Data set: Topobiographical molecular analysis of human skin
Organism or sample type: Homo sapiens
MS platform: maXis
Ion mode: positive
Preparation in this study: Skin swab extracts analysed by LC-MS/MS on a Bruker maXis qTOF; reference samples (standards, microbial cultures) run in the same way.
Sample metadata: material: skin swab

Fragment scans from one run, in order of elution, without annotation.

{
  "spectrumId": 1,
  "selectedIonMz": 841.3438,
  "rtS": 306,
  "mz": [841.3421, 481.2172, 195.1163, 147.1166, 105.0695, 129.0704, 151.0759, 499.2988, 541.2275, 221.1329, 115.0525, 685.2664, 839.3984, 149.0714, 574.7211, 340.2078, 393.1826, 602.2646, 95.0459, 166.0781, 182.1095, 227.1312],
  "intensity": [100, 16, 11, 8, 8, 8, 7, 7, 7, 6, 6, 6, 6, 6, 6, 5, 5, 5, 5, 5, 5, 5]
}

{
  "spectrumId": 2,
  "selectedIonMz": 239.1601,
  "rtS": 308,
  "mz": [239.1609, 163.0743, 105.0319, 164.0756, 195.1123, 106.0368, 109.0990, 139.0741, 237.1080, 133.0519, 221.1185, 109.0633, 154.0545, 195.1679, 199.1991, 203.1695, 137.0940, 237.1447, 99.0854, 119.0530, 169.0375, 192.1439],
  "intensity": [100, 70, 22, 21, 12, 10, 10, 7, 6, 6, 6, 6, 5, 5, 5, 5, 5, 5, 5, 5, 5, 5]
}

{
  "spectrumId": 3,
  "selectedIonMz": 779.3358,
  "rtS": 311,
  "mz": [437.1924, 438.1948, 365.1334, 366.1363, 416.2141, 439.1901, 439.2383, 777.4299, 119.0823, 135.0814, 147.0755, 418.2223, 115.0560, 209.1354, 367.2094, 195.1111, 584.3611, 287.0376, 421.2212, 434.6779, 101.0563, 105.0706],
  "intensity": [100, 32, 11, 7, 7, 5, 5, 4, 4, 3, 3, 3, 3, 3, 3, 3, 3, 3, 3, 3, 3, 3]
}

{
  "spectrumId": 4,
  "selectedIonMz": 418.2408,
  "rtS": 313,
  "mz": [401.2158, 402.2185, 119.0868, 163.0711, 107.0834, 201.1470, 248.1004, 105.0706, 144.0771, 129.0542, 135.0792, 221.1516, 383.2369, 125.0955, 185.0591, 207.0705, 299.1850, 324.0952, 370.9181, 379.2475, 133.0645, 193.1181],
  "intensity": [100, 15, 13, 11, 10, 9, 8, 7, 7, 7, 7, 7, 7, 6, 6, 6, 6, 6, 6, 6, 6, 6]
}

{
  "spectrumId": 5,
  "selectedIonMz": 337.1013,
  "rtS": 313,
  "mz": [337.1049, 335.2184, 195.1005, 289.2179, 115.0589, 195.1403, 305.1327, 319.1964, 181.1557, 223.7909, 149.1298, 129.0781, 191.1396, 259.1654, 277.1112, 279.0473, 308.9019, 171.0989, 233.1497, 276.1820, 123.0427, 258.1396],
  "intensity": [100, 36, 4, 3, 3, 3, 3, 3, 2, 2, 2, 2, 2, 2, 2, 2, 2, 2, 2, 2, 2, 2]
}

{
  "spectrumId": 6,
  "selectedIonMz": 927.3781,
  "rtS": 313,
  "mz": [927.3801, 923.0079, 627.2789, 247.1495, 305.1855, 507.2338, 263.1822, 221.1260, 387.1939, 687.3083, 155.0853, 181.0996, 923.4200, 924.0181, 365.2086, 447.2176, 790.9913, 792.0148, 205.1070, 868.3889, 91.0542, 157.1009],
  "intensity": [100, 27, 20, 13, 12, 9, 8, 8, 8, 8, 7, 7, 7, 7, 7, 7, 7, 7, 6, 6, 6, 6]
}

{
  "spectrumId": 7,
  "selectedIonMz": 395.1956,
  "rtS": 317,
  "mz": [177.0912, 105.0325, 273.1704, 201.1108, 111.0427, 231.1193, 377.1948, 123.0405, 178.0948, 195.1180, 221.1516, 357.2299, 311.1176, 239.1637, 123.0802, 313.1524, 359.2219, 163.0788, 213.1199, 361.2375, 125.0955, 277.1442],
  "intensity": [100, 25, 19, 18, 10, 9, 8, 8, 8, 7, 7, 7, 7, 6, 6, 6, 6, 6, 6, 6, 5, 5]
}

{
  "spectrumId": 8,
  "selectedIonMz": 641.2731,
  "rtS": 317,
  "mz": [641.2778, 199.1462, 157.0977, 119.0863, 639.3229, 95.0855, 638.3303, 149.0569, 589.3926, 337.1059, 299.2642, 423.2314, 238.1256, 637.3298, 167.1071, 425.2502, 460.2707, 639.3685, 258.9419, 306.3145, 412.1552, 175.1481],
  "intensity": [100, 13, 11, 11, 10, 10, 10, 8, 8, 7, 7, 7, 6, 6, 6, 6, 6, 6, 6, 6, 6, 5]
}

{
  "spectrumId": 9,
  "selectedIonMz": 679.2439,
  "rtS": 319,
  "mz": [365.1351, 337.1030, 366.1380, 677.3939, 338.1059, 335.2193, 659.4125, 367.1452, 163.0771, 351.2201, 677.3208, 449.2773, 677.4350, 487.2447, 588.3139, 675.3696, 365.2254, 300.2862, 659.3469, 267.2000, 409.2464, 217.1022],
  "intensity": [100, 46, 31, 11, 9, 7, 7, 6, 6, 6, 6, 6, 6, 5, 5, 5, 5, 5, 5, 4, 4, 4]
}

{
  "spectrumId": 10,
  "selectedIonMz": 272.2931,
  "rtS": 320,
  "mz": [272.2947, 270.3137, 237.1822, 224.2133, 203.0620, 172.1432, 252.1976, 141.0884, 169.0479, 150.0634, 177.1297, 233.0995, 257.2458, 123.0427, 127.1137, 129.0690, 143.1075, 229.0739, 144.9543, 153.1257, 255.1964, 193.1968],
  "intensity": [100, 27, 12, 8, 8, 7, 7, 6, 6, 6, 6, 6, 6, 6, 6, 6, 6, 6, 6, 6, 6, 5]
}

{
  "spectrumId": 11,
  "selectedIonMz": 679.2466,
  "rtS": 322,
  "mz": [365.1350, 337.1038, 366.1374, 338.1079, 367.1421, 365.2238, 179.1170, 363.2201, 369.1989, 253.1653, 363.1753, 198.0979, 354.1459, 109.0654, 137.0949, 194.1499, 522.2711, 606.8981, 105.0767, 107.1163, 123.0426, 125.0954],
  "intensity": [100, 82, 30, 16, 8, 5, 4, 3, 3, 3, 3, 3, 3, 3, 3, 3, 3, 3, 2, 2, 2, 2]
}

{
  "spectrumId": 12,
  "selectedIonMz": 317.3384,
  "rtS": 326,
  "mz": [149.0594, 105.0334, 150.0628, 106.0370, 199.1684, 161.1306, 245.2253, 263.2418, 137.1327, 281.2497, 111.1160, 109.0987, 156.1120, 177.0900, 313.6828, 137.0909, 121.1017, 221.1930],
  "intensity": [100, 19, 19, 4, 2, 1, 1, 1, 1, 1, 1, 1, 1, 1, 1, 1, 1, 1]
}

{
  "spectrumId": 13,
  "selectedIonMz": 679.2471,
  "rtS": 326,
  "mz": [365.1348, 337.1028, 366.1371, 338.1038, 367.1413, 105.0666, 660.4612, 453.3488, 415.6905, 363.2203, 677.3831, 677.3922, 471.3323, 450.6901, 267.0829, 524.2224, 133.0612, 194.1140, 201.1457, 298.1955, 394.1806, 501.4780],
  "intensity": [100, 57, 30, 8, 5, 4, 3, 3, 3, 2, 2, 2, 2, 2, 2, 2, 2, 2, 2, 2, 2, 2]
}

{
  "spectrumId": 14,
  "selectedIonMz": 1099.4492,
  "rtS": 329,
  "mz": [1099.4562, 919.3887, 920.4066, 1095.5094, 679.3128, 145.0967, 207.1116, 740.3337, 739.3322, 619.2932, 959.4505, 979.4107, 478.2652, 799.3519, 223.1478, 559.2587, 477.2697, 682.2924, 859.3657, 921.4161, 252.1534, 264.1052],
  "intensity": [100, 15, 15, 14, 13, 13, 12, 12, 11, 11, 11, 10, 10, 10, 10, 9, 8, 8, 8, 8, 8, 7]
}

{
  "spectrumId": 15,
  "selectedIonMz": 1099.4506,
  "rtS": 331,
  "mz": [1099.4580, 739.3249, 740.3259, 859.3605, 980.4032, 357.2165, 477.2644, 129.0690, 919.3968, 479.2596, 680.3177, 800.3433, 125.0577, 155.0844, 619.2839, 153.0863, 169.0976, 799.3571, 920.3945, 183.1156, 1095.5037, 358.2161],
  "intensity": [100, 26, 18, 15, 15, 14, 14, 14, 14, 13, 13, 13, 13, 13, 12, 11, 11, 11, 11, 11, 10, 9]
}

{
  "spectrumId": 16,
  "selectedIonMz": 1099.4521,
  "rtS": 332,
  "mz": [1099.4590, 1095.5035, 920.4040, 919.3809, 193.0995, 979.4222, 206.1028, 119.0829, 1096.5168, 679.2926, 859.3738, 619.2759, 243.1169, 181.0978, 231.1137, 389.2462, 238.1194, 417.2449, 239.1421, 800.3568, 799.3613, 978.0906],
  "intensity": [100, 24, 18, 18, 17, 15, 13, 12, 12, 12, 12, 11, 10, 10, 10, 10, 10, 10, 9, 9, 9, 9]
}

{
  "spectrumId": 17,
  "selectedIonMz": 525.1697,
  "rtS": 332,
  "mz": [525.1747, 507.3715, 523.3304, 106.0511, 121.1000, 213.1190, 469.3359, 489.3493, 490.3565, 360.2799, 397.7331, 113.0609, 437.3439, 216.0926, 457.2940, 135.0800, 189.1328, 290.1652, 115.0546, 155.1150, 156.1120, 169.0970],
  "intensity": [100, 13, 9, 8, 8, 7, 7, 7, 7, 6, 6, 5, 5, 5, 5, 5, 5, 5, 4, 4, 4, 4]
}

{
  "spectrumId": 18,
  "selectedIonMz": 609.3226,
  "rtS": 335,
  "mz": [609.3270, 607.4035, 606.3568, 415.1999, 577.3687, 339.2433, 480.2393, 607.3450, 141.0742, 267.1597, 191.1806, 491.2636, 493.2133, 575.3725, 229.1280, 298.1576, 606.4155, 119.0444, 125.0865, 337.0992, 358.2809, 364.2476],
  "intensity": [100, 34, 20, 20, 15, 14, 13, 13, 12, 12, 11, 11, 11, 11, 11, 11, 11, 10, 10, 10, 10, 10]
}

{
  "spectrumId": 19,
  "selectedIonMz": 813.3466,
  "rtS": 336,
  "mz": [813.3496, 251.1779, 181.0975, 145.1010, 161.1346, 811.4096, 293.2074, 397.2137, 133.1003, 222.1401, 252.1783, 311.2007, 809.4224, 453.2162, 804.3429, 96.0904, 120.0922, 733.3745, 147.1189, 235.1802, 513.2481, 169.0918],
  "intensity": [100, 13, 12, 10, 9, 9, 8, 8, 7, 7, 7, 7, 7, 7, 6, 6, 6, 6, 6, 6, 6, 5]
}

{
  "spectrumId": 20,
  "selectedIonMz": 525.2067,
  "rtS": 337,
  "mz": [525.2104, 261.1114, 107.0854, 523.3204, 163.0732, 424.4835, 475.3792, 488.3367, 489.3579, 471.2997, 151.1124, 455.3448, 109.0686, 299.1367, 143.0480, 207.1304, 522.3119, 133.0977, 199.1710, 105.0335, 147.0803, 191.0926],
  "intensity": [100, 13, 10, 8, 7, 7, 7, 7, 6, 6, 6, 6, 6, 6, 6, 5, 5, 5, 5, 5, 5, 5]
}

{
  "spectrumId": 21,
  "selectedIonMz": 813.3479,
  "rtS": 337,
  "mz": [813.3500, 251.1775, 195.1158, 143.0884, 161.0942, 147.1148, 514.2443, 445.7273, 117.0688, 323.1581, 811.4481, 109.1007, 453.2218, 693.3408, 128.0613, 197.1337, 664.3859, 691.7189, 811.3590, 125.0999, 155.0845, 171.1169],
  "intensity": [100, 14, 11, 10, 9, 8, 7, 6, 6, 6, 6, 6, 6, 6, 5, 5, 5, 5, 5, 5, 5, 5]
}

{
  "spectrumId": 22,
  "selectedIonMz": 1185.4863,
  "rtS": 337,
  "mz": [1185.4919, 1005.4151, 1065.4529, 443.2517, 946.4125, 945.4080, 825.3706, 1006.4268, 169.1040, 205.0982, 706.3271, 1181.5480, 313.1870, 1182.5135, 229.0979, 826.3727, 1125.4639, 766.3621, 119.0818, 503.2763, 233.1297, 563.2878],
  "intensity": [100, 24, 20, 19, 18, 18, 16, 13, 13, 13, 12, 12, 12, 12, 11, 11, 11, 11, 11, 11, 10, 10]
}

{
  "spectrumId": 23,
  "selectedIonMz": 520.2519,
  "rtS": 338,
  "mz": [163.0748, 184.0726, 124.9999, 104.1079, 221.1154, 105.0321, 117.0910, 517.3144, 503.3328, 369.1291, 235.1346, 275.1585, 517.2471, 365.1969, 502.3255, 164.0821, 265.1118, 309.1743, 518.3158, 106.0347, 267.1511, 289.1906],
  "intensity": [100, 90, 59, 57, 46, 41, 41, 34, 32, 25, 23, 22, 22, 21, 20, 18, 18, 16, 16, 15, 15, 15]
}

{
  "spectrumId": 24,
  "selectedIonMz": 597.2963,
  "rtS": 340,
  "mz": [337.2720, 338.2773, 338.1059, 595.3450, 579.2905, 580.2943, 425.2930, 593.3586, 155.0104, 105.0726, 283.1491, 184.1110, 522.2393, 95.0933, 109.1028, 227.1235, 435.2003, 98.9865, 127.0711, 269.2119, 282.1609, 377.1932],
  "intensity": [100, 12, 12, 11, 11, 11, 10, 10, 9, 9, 9, 9, 9, 8, 8, 8, 8, 8, 8, 8, 8, 8]
}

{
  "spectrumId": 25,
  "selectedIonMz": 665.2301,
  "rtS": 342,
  "mz": [351.1191, 337.1026, 352.1186, 119.0849, 505.3362, 338.1033, 339.1041, 321.2275, 365.1365, 663.3376, 155.1100, 335.2153, 181.1181, 663.4062, 626.1996, 650.4597, 193.0545, 261.1796, 302.2222, 419.2449, 256.1914, 293.2040],
  "intensity": [100, 39, 12, 10, 8, 8, 8, 6, 6, 6, 6, 6, 6, 6, 5, 5, 5, 5, 5, 5, 5, 5]
}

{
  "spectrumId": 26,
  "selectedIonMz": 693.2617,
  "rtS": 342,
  "mz": [365.1354, 351.1172, 352.1263, 366.1414, 133.1024, 367.1436, 690.3965, 369.2294, 229.0769, 381.2253, 691.3676, 201.1625, 317.8584, 541.2922, 549.2633, 549.3239, 119.0878, 135.0846, 453.3333, 462.2432, 556.7859, 182.1256],
  "intensity": [100, 85, 21, 20, 10, 10, 9, 9, 8, 8, 8, 7, 7, 7, 7, 7, 7, 7, 7, 7, 7, 7]
}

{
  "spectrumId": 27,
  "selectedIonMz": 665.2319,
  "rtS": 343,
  "mz": [351.1193, 337.1036, 338.1076, 352.1225, 353.0808, 149.1296, 415.2367, 329.2047, 339.1094, 353.1217, 663.3560, 269.1238, 207.1333, 194.1111, 453.1157, 290.1447, 303.1941, 663.3141, 109.1018, 343.1800, 613.3242, 662.3580],
  "intensity": [100, 70, 27, 21, 7, 6, 6, 6, 5, 5, 5, 5, 5, 5, 5, 4, 4, 4, 4, 4, 4, 4]
}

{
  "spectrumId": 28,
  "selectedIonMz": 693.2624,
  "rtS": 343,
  "mz": [365.1340, 351.1192, 352.1205, 366.1369, 367.1450, 432.2542, 691.4062, 365.2296, 273.1405, 205.1210, 445.2070, 107.0525, 149.1320, 153.0936, 167.1404, 230.0769, 321.2025, 580.2256, 113.0946, 306.9374, 353.1216, 511.2797],
  "intensity": [100, 50, 21, 20, 8, 6, 6, 5, 4, 4, 4, 4, 4, 4, 4, 4, 4, 4, 4, 4, 4, 4]
}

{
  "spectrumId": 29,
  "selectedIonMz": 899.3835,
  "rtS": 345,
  "mz": [899.3892, 849.8458, 171.1169, 849.3779, 338.2148, 207.1123, 141.0711, 277.1950, 155.0860, 457.2428, 193.1024, 239.1759, 337.2200, 105.0720, 191.1504, 421.2164, 479.2499, 225.0863, 522.2922, 896.5443, 659.2873, 119.0856],
  "intensity": [100, 9, 8, 8, 8, 7, 7, 7, 7, 7, 6, 6, 6, 6, 6, 6, 6, 6, 6, 6, 5, 5]
}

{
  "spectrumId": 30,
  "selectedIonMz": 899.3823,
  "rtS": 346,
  "mz": [899.3909, 277.1967, 539.2689, 897.7979, 208.1246, 131.0836, 195.1124, 145.1008, 481.2029, 879.6853, 819.3985, 887.9600, 483.2869, 518.2717, 897.0474, 635.8836, 435.2669, 531.2100, 897.4903, 91.0551, 117.0697, 205.0965],
  "intensity": [100, 30, 13, 11, 10, 10, 9, 9, 9, 9, 9, 8, 8, 8, 8, 8, 8, 8, 8, 7, 7, 7]
}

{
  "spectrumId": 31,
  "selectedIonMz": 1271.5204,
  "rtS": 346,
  "mz": [1271.5272, 1151.4856, 1152.5015, 1091.4775, 1092.4618, 1211.5043, 851.3680, 1031.4377, 1212.5164, 677.3698, 913.4131, 511.2693, 212.1160, 363.1747, 427.2532, 529.2870, 1268.5878, 222.1351, 1267.6058, 185.1322, 381.2741, 671.3151],
  "intensity": [100, 36, 22, 21, 21, 19, 16, 15, 15, 12, 11, 11, 11, 11, 11, 10, 10, 10, 10, 9, 9, 9]
}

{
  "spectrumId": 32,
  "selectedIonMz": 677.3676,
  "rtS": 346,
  "mz": [365.1349, 337.1034, 366.1380, 338.1093, 677.3683, 163.0734, 291.1964, 515.3149, 334.2069, 333.1987, 381.2249, 675.3671, 146.1031, 491.3241, 337.2433, 650.7287, 105.0306, 501.2509, 121.1031, 254.1336, 335.2116, 147.0876],
  "intensity": [100, 60, 18, 12, 12, 6, 6, 6, 6, 5, 5, 5, 4, 4, 4, 4, 4, 4, 4, 4, 4, 4]
}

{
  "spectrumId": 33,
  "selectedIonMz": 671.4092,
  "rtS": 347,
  "mz": [365.1345, 331.1870, 163.0753, 105.0360, 366.1396, 365.2673, 465.3040, 653.4103, 657.4258, 149.0981, 343.1498, 447.2822, 332.1921, 275.1949, 135.1168, 199.1498, 344.1780, 451.7669, 570.3029, 121.0659, 250.7600, 265.1480],
  "intensity": [100, 34, 33, 20, 17, 15, 14, 14, 14, 13, 13, 13, 12, 11, 11, 11, 11, 11, 11, 11, 11, 11]
}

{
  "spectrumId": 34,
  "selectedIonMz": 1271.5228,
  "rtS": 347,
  "mz": [1271.5325, 1151.4728, 971.4264, 1152.4888, 1091.4727, 1211.5076, 1031.4526, 1092.4736, 912.4044, 1212.5104, 1267.5487, 649.3437, 1213.5231, 105.0686, 193.0960, 529.3027, 1093.4736, 117.0679, 207.1145, 233.1147, 1268.5773, 101.0583],
  "intensity": [100, 45, 30, 29, 26, 24, 22, 22, 19, 18, 18, 16, 16, 16, 16, 15, 14, 13, 13, 13, 13, 13]
}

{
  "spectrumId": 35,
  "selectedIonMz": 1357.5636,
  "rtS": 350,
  "mz": [1357.5619, 1297.5481, 1237.5242, 1299.5431, 1298.5504, 1117.4747, 1177.5039, 1178.5378, 1238.5436, 676.3511, 997.4440, 217.0992, 221.1322, 337.1922, 496.3336, 1353.6272, 518.3186, 329.1879, 91.0561, 435.2735, 1355.6097, 389.2189],
  "intensity": [100, 48, 22, 19, 18, 16, 15, 14, 13, 10, 10, 10, 10, 10, 10, 9, 9, 9, 8, 8, 8, 8]
}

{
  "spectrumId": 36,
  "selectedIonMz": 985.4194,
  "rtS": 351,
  "mz": [985.4243, 671.4477, 805.3588, 423.2513, 193.1126, 145.1028, 105.0679, 168.0895, 221.1363, 161.0919, 625.2980, 445.2317, 303.2130, 505.2427, 685.3182, 363.2300, 247.1506, 261.1637, 446.2315, 746.3351, 189.0929, 364.2378],
  "intensity": [100, 15, 12, 11, 10, 9, 9, 9, 9, 8, 8, 8, 7, 7, 7, 7, 6, 6, 6, 6, 6, 6]
}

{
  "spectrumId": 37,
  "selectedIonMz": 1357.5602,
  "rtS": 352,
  "mz": [1357.5603, 1237.5256, 1297.5571, 495.2915, 1177.5105, 1117.4967, 1299.5543, 1298.5426, 1178.5090, 1238.5364, 1057.4764, 937.4033, 1354.6174, 938.4077, 1353.6169, 1118.4646, 556.3016, 997.4285, 193.1012, 227.1324, 365.1933, 736.3608],
  "intensity": [100, 33, 27, 25, 24, 20, 20, 20, 19, 19, 18, 18, 16, 15, 15, 14, 13, 12, 11, 11, 11, 11]
}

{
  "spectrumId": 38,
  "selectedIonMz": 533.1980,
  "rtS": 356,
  "mz": [362.1272, 503.1383, 105.0326, 531.3661, 504.1353, 363.1282, 355.2873, 399.1045, 364.1197, 372.2504, 530.4125, 163.0773, 531.2767, 361.6761, 137.0969, 495.3203, 515.4012, 505.1370, 387.2369, 404.2305, 145.0621, 197.0102],
  "intensity": [100, 35, 22, 20, 14, 11, 11, 11, 11, 9, 8, 7, 7, 6, 6, 6, 6, 6, 5, 5, 5, 5]
}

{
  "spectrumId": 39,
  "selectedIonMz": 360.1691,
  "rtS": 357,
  "mz": [163.0748, 105.0331, 164.0782, 106.0345, 165.0821, 123.0515, 153.0199, 337.3785, 104.8995, 125.9932, 325.1951, 139.0625, 253.0920, 343.1667, 91.0561, 120.9522, 123.0802, 301.2002, 303.1770, 325.2274, 328.2569, 107.0382],
  "intensity": [100, 34, 13, 4, 2, 2, 2, 2, 2, 2, 1, 1, 1, 1, 1, 1, 1, 1, 1, 1, 1, 1]
}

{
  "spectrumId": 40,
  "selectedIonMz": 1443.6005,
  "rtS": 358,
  "mz": [1443.6062, 1383.5757, 1323.5682, 1384.5852, 1385.5898, 1439.6307, 1263.5394, 1440.6700, 1264.5352, 1324.5491, 1144.4872, 1203.5178, 762.3799, 1265.5439, 1441.6514, 211.1182, 704.3866, 1204.5272, 157.0972, 105.0645, 1386.6239, 107.0485],
  "intensity": [100, 32, 28, 27, 22, 19, 18, 18, 17, 15, 13, 13, 12, 12, 12, 11, 11, 11, 11, 10, 10, 10]
}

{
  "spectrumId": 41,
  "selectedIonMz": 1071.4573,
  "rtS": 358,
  "mz": [1071.4617, 891.3959, 329.2257, 892.4043, 221.1344, 389.2423, 209.1258, 335.1961, 711.3342, 194.1085, 712.3315, 1067.5001, 169.0998, 227.1762, 450.2770, 207.1136, 273.1653, 651.3135, 390.2468, 531.2722, 772.3728, 1069.5226],
  "intensity": [100, 16, 12, 12, 9, 9, 8, 8, 8, 7, 7, 7, 7, 7, 7, 7, 7, 7, 6, 6, 6, 6]
}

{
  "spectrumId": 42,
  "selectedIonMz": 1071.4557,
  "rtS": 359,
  "mz": [1071.4624, 1068.5101, 143.0862, 117.0697, 167.0856, 1067.5227, 169.1022, 771.3363, 990.4763, 951.4073, 591.3127, 329.2260, 651.3090, 712.3463, 831.3682, 892.3943, 389.2451, 569.3063, 946.4722, 261.1637, 298.1852, 653.3140],
  "intensity": [100, 8, 8, 7, 7, 7, 6, 6, 6, 6, 6, 6, 6, 5, 5, 5, 5, 5, 5, 5, 5, 5]
}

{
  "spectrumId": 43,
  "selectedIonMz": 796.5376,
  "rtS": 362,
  "mz": [796.5417, 779.5113, 133.0863, 233.1890, 455.2418, 227.1244, 147.0780, 121.0689, 388.2467, 669.3201, 780.4954, 189.1355, 225.1132, 368.1511, 509.2769, 617.2816, 453.2664, 610.2285, 779.4349, 105.0360, 375.2305, 565.3190],
  "intensity": [100, 14, 6, 6, 5, 5, 5, 5, 5, 5, 5, 5, 5, 5, 5, 5, 4, 4, 4, 4, 4, 4]
}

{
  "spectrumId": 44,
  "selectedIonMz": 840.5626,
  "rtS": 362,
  "mz": [840.5687, 823.5337, 365.1399, 494.1366, 165.0906, 563.3542, 221.1427, 401.1024, 673.4154, 676.3438, 227.1262, 303.1735, 147.0780, 837.4662, 107.0875, 122.0698, 326.1242, 353.2188, 396.3347, 671.8582, 282.0675, 310.2064],
  "intensity": [100, 29, 10, 10, 9, 8, 8, 8, 8, 8, 7, 7, 7, 7, 7, 7, 7, 7, 7, 7, 7, 7]
}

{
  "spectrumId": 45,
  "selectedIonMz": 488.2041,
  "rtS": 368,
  "mz": [317.1324, 457.1751, 177.0893, 313.2703, 163.0768, 105.0332, 148.0610, 275.0778, 429.2392, 164.0755, 318.1342, 149.1297, 275.2081, 141.1120, 221.9570, 314.2751, 109.0634, 329.1230, 427.1136, 458.1726, 106.0327, 214.1255],
  "intensity": [100, 48, 28, 27, 25, 21, 21, 20, 15, 14, 13, 13, 13, 12, 12, 12, 11, 11, 11, 10, 10, 10]
}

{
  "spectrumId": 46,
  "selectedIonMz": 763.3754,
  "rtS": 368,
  "mz": [421.2326, 422.2356, 365.1354, 321.1426, 221.0543, 423.2386, 146.9806, 203.0448, 400.2534, 163.0771, 366.1403, 141.0885, 222.0574, 322.1483, 761.2305, 436.0863, 377.1146, 399.2511, 223.0599, 424.2493],
  "intensity": [100, 23, 14, 7, 6, 5, 4, 3, 2, 2, 2, 2, 2, 2, 1, 1, 1, 1, 1, 1]
}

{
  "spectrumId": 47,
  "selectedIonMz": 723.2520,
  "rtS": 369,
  "mz": [381.1098, 382.1133, 383.1077, 227.1267, 343.1399, 385.3047, 365.1306, 460.2496, 721.3940, 309.1974, 382.2097, 555.7642, 105.0308, 308.2697, 544.4173, 149.0934, 566.3125, 262.1221, 403.2518, 540.2849, 549.7811, 573.3601],
  "intensity": [100, 22, 11, 3, 2, 2, 2, 2, 2, 1, 1, 1, 1, 1, 1, 1, 1, 1, 1, 1, 1, 1]
}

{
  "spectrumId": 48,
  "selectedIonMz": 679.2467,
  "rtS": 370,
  "mz": [365.1353, 337.1042, 366.1393, 338.1064, 163.0729, 339.1110, 243.0977, 677.3726, 340.1155, 337.2014, 439.2745, 319.1876, 477.2336, 367.1419, 105.0299, 663.3981, 677.4128, 337.1557, 676.3746, 661.4276, 185.0105, 368.1447],
  "intensity": [100, 43, 21, 11, 2, 2, 2, 2, 2, 2, 2, 2, 2, 1, 1, 1, 1, 1, 1, 1, 1, 1]
}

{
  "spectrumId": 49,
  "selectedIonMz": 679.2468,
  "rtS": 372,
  "mz": [365.1343, 337.1032, 366.1381, 338.1059, 367.1419, 251.1726, 677.3755, 133.0993, 337.2012, 676.4169, 356.2197, 195.1374, 661.4532, 382.2763, 439.3478, 677.4198, 659.4438, 213.1248, 227.1672, 641.4037, 93.0724, 217.1197],
  "intensity": [100, 42, 22, 7, 5, 3, 3, 2, 2, 2, 2, 2, 2, 2, 2, 2, 2, 2, 2, 2, 2, 2]
}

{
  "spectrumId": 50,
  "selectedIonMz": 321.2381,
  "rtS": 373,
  "mz": [321.2378, 263.2339, 303.2294, 245.2237, 139.1492, 281.2451, 199.1683, 296.6948, 298.0650, 137.1350, 159.1145, 282.2612, 157.1246, 203.0365, 288.1368, 166.1263, 177.0556, 181.1583, 226.1824, 109.0966, 121.1053, 219.2016],
  "intensity": [100, 30, 28, 23, 17, 13, 12, 11, 10, 9, 9, 9, 9, 9, 9, 8, 8, 8, 8, 8, 8, 8]
}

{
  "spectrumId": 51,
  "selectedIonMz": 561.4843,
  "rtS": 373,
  "mz": [561.4841, 559.3193, 91.0549, 543.4849, 307.2581, 450.3622, 171.1170, 149.0598, 365.1395, 361.2337, 443.2168, 206.0875, 558.3334, 149.1321, 283.1738, 109.1023, 163.0736, 350.1466, 433.9571, 95.0838, 107.0855, 173.1332],
  "intensity": [100, 7, 6, 5, 5, 5, 5, 4, 4, 4, 4, 4, 4, 4, 3, 3, 3, 3, 3, 3, 3, 3]
}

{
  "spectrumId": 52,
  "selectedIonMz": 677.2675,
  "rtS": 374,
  "mz": [365.1351, 337.1042, 366.1378, 338.1062, 367.1396, 674.5010, 335.1235, 343.1561, 164.0803, 149.0607, 675.3941, 278.7450, 451.3210, 663.4310, 144.0891, 335.1861, 469.3358, 657.4701, 272.2706, 515.2390, 659.4448, 151.1149],
  "intensity": [100, 25, 20, 10, 4, 3, 3, 2, 2, 2, 2, 1, 1, 1, 1, 1, 1, 1, 1, 1, 1, 1]
}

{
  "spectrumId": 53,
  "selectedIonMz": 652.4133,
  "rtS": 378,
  "mz": [652.4164, 184.0723, 337.1028, 371.1589, 375.2217, 650.4135, 124.9989, 390.7106, 414.7099, 175.1101, 259.1434, 423.6853, 149.0249, 397.2177, 456.2698, 244.1673, 299.1436, 368.8418, 481.3160, 147.0900, 185.0737, 206.1131],
  "intensity": [100, 51, 26, 16, 15, 9, 8, 7, 7, 7, 7, 7, 6, 6, 6, 6, 6, 6, 6, 6, 6, 6]
}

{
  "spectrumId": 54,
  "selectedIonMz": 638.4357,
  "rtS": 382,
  "mz": [638.4388, 184.0724, 124.9984, 365.1343, 186.0801, 619.4002, 107.0834, 366.1511, 281.1333, 635.4305, 98.9865, 491.2920, 397.2257, 634.4327, 636.4122, 636.4568, 254.9043, 161.1296, 105.0767, 169.0996, 231.1216, 275.2442],
  "intensity": [100, 95, 34, 18, 13, 13, 12, 12, 12, 11, 10, 10, 10, 10, 10, 10, 9, 9, 9, 9, 9, 9]
}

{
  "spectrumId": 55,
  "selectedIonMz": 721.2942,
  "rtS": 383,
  "mz": [379.1516, 365.1351, 177.0893, 380.1563, 577.2970, 381.1111, 366.1363, 705.4794, 247.2096, 105.0326, 111.0412, 201.1142, 705.3491, 719.2901, 685.4517, 402.2201, 578.3029, 706.4861, 377.1944, 395.1983, 529.2609, 667.4337],
  "intensity": [100, 98, 33, 20, 19, 19, 18, 15, 13, 12, 12, 12, 11, 9, 9, 8, 8, 8, 8, 8, 7, 7]
}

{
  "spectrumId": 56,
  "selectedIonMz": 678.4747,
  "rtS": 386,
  "mz": [365.1347, 337.1033, 678.4787, 366.1393, 338.1032, 661.4532, 184.0705, 149.0593, 662.4523, 379.1525, 367.1420, 221.1392, 133.0818, 641.4450, 675.4390, 227.1282, 663.4509, 121.0965, 339.2361, 245.1532, 541.2786, 113.0566],
  "intensity": [100, 59, 57, 25, 12, 12, 11, 6, 6, 6, 5, 5, 5, 5, 4, 4, 4, 4, 4, 4, 4, 3]
}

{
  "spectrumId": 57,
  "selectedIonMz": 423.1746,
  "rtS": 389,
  "mz": [423.1761, 421.2866, 420.2806, 407.3330, 401.1664, 301.1346, 160.9909, 239.1525, 405.2982, 250.8891, 403.3367, 233.2361, 100.0754, 233.0783, 105.0380, 195.1013, 421.3535, 133.0864, 163.0787, 204.1845, 217.0699, 247.1619],
  "intensity": [100, 13, 8, 6, 4, 4, 3, 3, 3, 3, 3, 3, 3, 3, 3, 3, 3, 3, 3, 3, 3, 3]
}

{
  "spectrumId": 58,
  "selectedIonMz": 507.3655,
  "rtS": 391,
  "mz": [507.3669, 498.8547, 505.8596, 501.3307, 476.8481, 505.3040, 499.3579, 501.8390, 414.7565, 335.7553, 125.0999, 415.7561, 221.1389, 120.0486, 133.0829, 505.3493, 284.1281, 497.3459, 289.1655, 417.7344, 177.1127, 500.3611],
  "intensity": [100, 54, 47, 33, 25, 25, 23, 20, 18, 18, 15, 13, 12, 11, 10, 10, 10, 10, 10, 10, 9, 9]
}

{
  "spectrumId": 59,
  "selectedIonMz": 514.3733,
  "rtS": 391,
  "mz": [514.3782, 505.8651, 506.3641, 508.3373, 406.2405, 414.7607, 508.8475, 495.3339, 339.2821, 483.8475, 512.4116, 254.1399, 125.0962, 506.8658, 498.3429, 231.1201, 133.0847, 245.1375, 497.3484, 232.1140, 486.3431, 131.0734],
  "intensity": [100, 52, 34, 23, 15, 13, 11, 11, 10, 10, 10, 10, 9, 9, 9, 8, 8, 8, 7, 7, 7, 7]
}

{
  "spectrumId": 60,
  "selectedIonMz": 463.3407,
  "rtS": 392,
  "mz": [454.8289, 455.3300, 463.3413, 457.3067, 461.8363, 133.0847, 457.8094, 370.7325, 283.1709, 453.3148, 455.8361, 221.1380, 177.1081, 461.2836, 373.2132, 188.1046, 247.1524, 371.2352, 445.3395, 454.3162, 453.8256, 199.1233],
  "intensity": [100, 62, 55, 49, 38, 37, 35, 24, 23, 23, 21, 20, 19, 18, 16, 14, 11, 11, 11, 11, 11, 9]
}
